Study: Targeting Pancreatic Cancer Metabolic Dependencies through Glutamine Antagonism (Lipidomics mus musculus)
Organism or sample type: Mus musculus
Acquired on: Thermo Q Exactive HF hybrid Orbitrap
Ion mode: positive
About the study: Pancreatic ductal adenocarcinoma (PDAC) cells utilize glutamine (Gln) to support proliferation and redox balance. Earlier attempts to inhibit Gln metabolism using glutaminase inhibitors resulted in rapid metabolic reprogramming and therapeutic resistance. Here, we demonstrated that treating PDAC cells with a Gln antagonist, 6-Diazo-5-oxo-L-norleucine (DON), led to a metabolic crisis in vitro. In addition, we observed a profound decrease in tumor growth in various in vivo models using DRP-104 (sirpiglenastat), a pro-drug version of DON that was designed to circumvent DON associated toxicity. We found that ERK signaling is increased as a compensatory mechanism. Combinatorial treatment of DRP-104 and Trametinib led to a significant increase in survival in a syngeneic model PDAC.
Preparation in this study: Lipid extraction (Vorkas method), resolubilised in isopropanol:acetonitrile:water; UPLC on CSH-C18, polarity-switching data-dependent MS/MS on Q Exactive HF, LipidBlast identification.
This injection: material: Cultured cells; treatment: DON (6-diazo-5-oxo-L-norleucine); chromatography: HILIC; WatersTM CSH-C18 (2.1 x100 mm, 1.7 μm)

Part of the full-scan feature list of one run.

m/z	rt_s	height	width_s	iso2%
828.2991	913	1.4e5	8	59
641.5112	913	9.7e4	7	-
728.4950	913	4.1e4	44	-
482.4048	913	1.8e4	127	-
893.6239	915	1.2e5	5	-
646.5981	915	1.1e5	6	-
766.5803	915	8.9e4	64	-
978.6013	915	7.5e4	4	-
762.6364	915	6.5e4	7	-
1005.6210	915	4.5e4	11	-
806.6077	915	3.8e4	15	-
814.2841	915	3.8e4	11	-
815.2842	915	3.7e4	5	-
794.5843	915	3.1e4	49	-
802.5705	915	3.0e4	13	-
410.2381	915	2.7e4	70	-
686.4373	915	2.7e4	21	-
596.5916	915	2.4e4	31	-
786.2531	915	2.1e4	8	-
468.3893	915	2.0e4	20	-
388.2537	915	1.8e4	241	-
359.0279	915	1.7e4	21	-
722.5269	915	1.7e4	15	-
431.0853	915	1.4e4	15	-
851.6390	916	1.4e5	5	-
677.5686	916	1.3e5	7	-
864.6445	916	9.7e4	7	-
672.6132	916	8.1e4	7	-
917.6689	916	6.5e4	5	-
661.5739	916	5.6e4	7	-
865.1465	916	5.0e4	5	-
786.6371	916	4.2e4	5	-
637.5768	916	4.0e4	5	-
713.6399	916	3.8e4	8	-
415.0362	916	3.4e4	8	-
503.1073	916	3.0e4	18	-
378.2481	916	2.6e4	69	-
407.2102	916	2.4e4	140	-
589.4463	916	2.3e4	53	-
405.3471	916	1.9e4	35	-
534.3271	916	1.2e4	21	-
475.4142	917	1.6e5	15	-
823.1595	917	1.3e5	4	-
838.6290	917	9.9e4	8	-
529.4614	917	8.7e4	47	-
461.3577	917	8.5e4	202	-
776.5538	917	6.3e4	8	-
656.6185	917	6.0e4	8	-
697.6450	917	4.7e4	6	-
923.6068	917	3.5e4	8	-
635.5359	917	3.2e4	7	-
531.4771	917	3.2e4	21	-
473.3986	917	3.0e4	9	-
457.3495	917	2.7e4	198	-
356.0689	917	2.5e4	52	-
569.4327	917	2.4e4	7	-
949.6218	917	2.4e4	11	-
511.4718	917	1.8e4	20	-
861.5301	917	1.8e4	11	-
594.5090	917	1.7e4	6	-
590.5334	919	1.5e5	15	-
839.6992	919	1.0e5	7	-
867.6089	919	8.0e4	6	-
419.3514	919	7.4e4	17	-
979.6055	919	5.2e4	9	-
952.5855	919	3.4e4	6	-
861.6804	919	2.9e4	7	-
620.5611	920	1.7e5	5	-
672.5924	920	1.4e5	5	-
570.5452	920	1.4e5	12	-
611.5720	920	1.3e5	7	-
677.5481	920	1.2e5	4	-
655.5657	920	9.5e4	5	-
661.5879	920	8.3e4	5	-
387.2888	920	5.7e4	7	-
650.5717	920	2.8e4	12	-
613.4763	920	1.5e4	24	-
551.5030	922	1.7e5	7	-
868.6786	922	8.7e4	5	-
780.5875	922	6.9e4	17	-
762.6364	922	6.3e4	8	-
627.5669	922	5.8e4	5	-
540.5347	922	4.1e4	13	-
356.3347	922	1.9e4	85	-
590.4260	922	1.5e4	19	-
703.5980	923	1.5e5	5	-
633.4852	923	1.5e5	7	-
788.6522	923	1.3e5	8	16
595.5293	923	1.1e5	7	-
688.5868	923	9.4e4	5	-
784.6212	923	8.5e4	7	-
693.5425	923	4.8e4	5	-
544.5296	923	3.1e4	11	-
360.3104	923	3.1e4	312	-
388.3417	923	1.8e4	41	-
599.4617	923	1.5e4	10	-
393.2903	923	1.5e4	34	-
702.4884	924	1.1e5	7	-
814.6688	924	3.5e4	11	-
1057.2757	924	3.4e4	8	-
1056.2761	924	3.1e4	6	-
1098.3022	924	2.6e4	7	-
538.5384	924	2.0e4	22	-
810.6343	924	2.0e4	8	-
405.2456	924	1.8e4	148	-
479.4432	924	1.7e4	18	-
395.3112	924	1.7e4	11	-
492.2631	924	1.3e4	7	-
659.5010	926	1.4e5	6	-
621.5452	926	9.4e4	7	-
1294.3627	926	9.0e4	6	106
1336.3900	926	8.3e4	7	80
874.6521	926	6.7e4	7	-
701.4854	926	3.7e4	6	-
441.2973	926	2.2e4	79	-
374.3260	926	1.5e4	40	-
561.5239	927	1.6e5	11	-
637.5880	927	1.1e5	11	-
800.6163	927	4.5e4	10	-
703.5839	927	3.3e4	10	-
369.1215	927	2.4e4	9	-
744.5903	927	2.1e4	8	-
521.1180	927	1.5e4	88	-
792.6705	928	1.0e5	6	-
782.6055	928	6.8e4	8	-
774.6003	928	6.0e4	7	-
686.4485	928	2.4e4	23	-
1007.6338	928	2.4e4	8	-
767.6581	930	8.4e4	4	-
922.6593	930	6.8e4	6	-
455.3116	930	1.6e4	8	-
815.2846	930	1.5e4	18	-
359.2399	930	1.5e4	31	-
891.6253	931	7.8e4	6	-
896.6437	931	5.9e4	6	-
842.7186	931	2.7e4	7	-
414.2307	931	2.2e4	68	-
390.1837	931	2.0e4	13	-
420.2953	931	1.8e4	21	-
385.2258	931	1.7e4	147	-
522.2038	931	1.7e4	12	-
587.5145	931	1.4e4	11	-
772.6212	931	1.4e4	11	-
435.2950	931	1.3e4	14	-
801.5520	931	1.3e4	7	-
355.2821	931	1.3e4	10	-
746.6077	933	1.0e5	6	-
537.8790	933	7.1e4	6	-
605.5115	933	4.5e4	6	-
600.5563	933	3.4e4	7	-
911.6643	933	1.4e4	15	-
512.5035	933	1.3e4	15	-
352.3206	933	1.3e4	13	-
614.4826	933	1.2e4	19	-
800.6526	934	1.5e5	7	-
827.6995	934	1.0e5	6	-
592.5663	934	6.4e4	9	-
650.6193	934	6.1e4	9	-
684.5688	934	5.5e4	4	-
753.5724	934	4.0e4	6	-
638.6078	934	2.6e4	15	-
565.5192	934	1.4e4	8	-
404.3086	934	1.4e4	7	-
405.2995	934	1.3e4	12	-
622.5771	936	7.5e4	11	-
827.6725	936	2.9e4	6	-
605.5506	937	8.6e4	13	-
627.5321	937	8.2e4	9	-
908.6436	937	5.9e4	5	-
566.5696	937	3.9e4	18	-
597.9364	937	2.6e4	18	-
658.5500	937	2.6e4	12	-
541.5191	938	4.8e4	5	-
563.5009	938	4.7e4	5	-
670.5763	938	2.2e4	5	-
567.5346	939	1.6e5	6	-
589.5165	939	1.3e5	6	-
705.6139	939	7.9e4	5	-
798.6350	939	6.9e4	6	-
549.5239	939	6.1e4	6	-
625.5878	939	3.4e4	5	-
685.5167	939	2.7e4	5	-
587.5485	939	1.9e4	9	-
834.6790	941	1.0e5	5	-
812.6974	941	8.7e4	5	-
593.5506	941	5.3e4	5	-
909.6277	941	3.4e4	8	-
584.5611	941	2.9e4	14	-
729.4970	941	2.7e4	89	-
363.2891	941	2.5e4	6	-
712.6086	941	2.2e4	6	-
646.5775	941	1.2e4	6	-
626.5719	942	1.5e5	7	-
824.6506	942	1.3e5	9	-
631.5273	942	1.0e5	7	16
854.6994	942	7.1e4	7	-
652.5876	942	6.8e4	12	-
850.6657	942	5.2e4	8	-
615.5322	942	4.0e4	10	-
696.6498	942	2.7e4	10	-
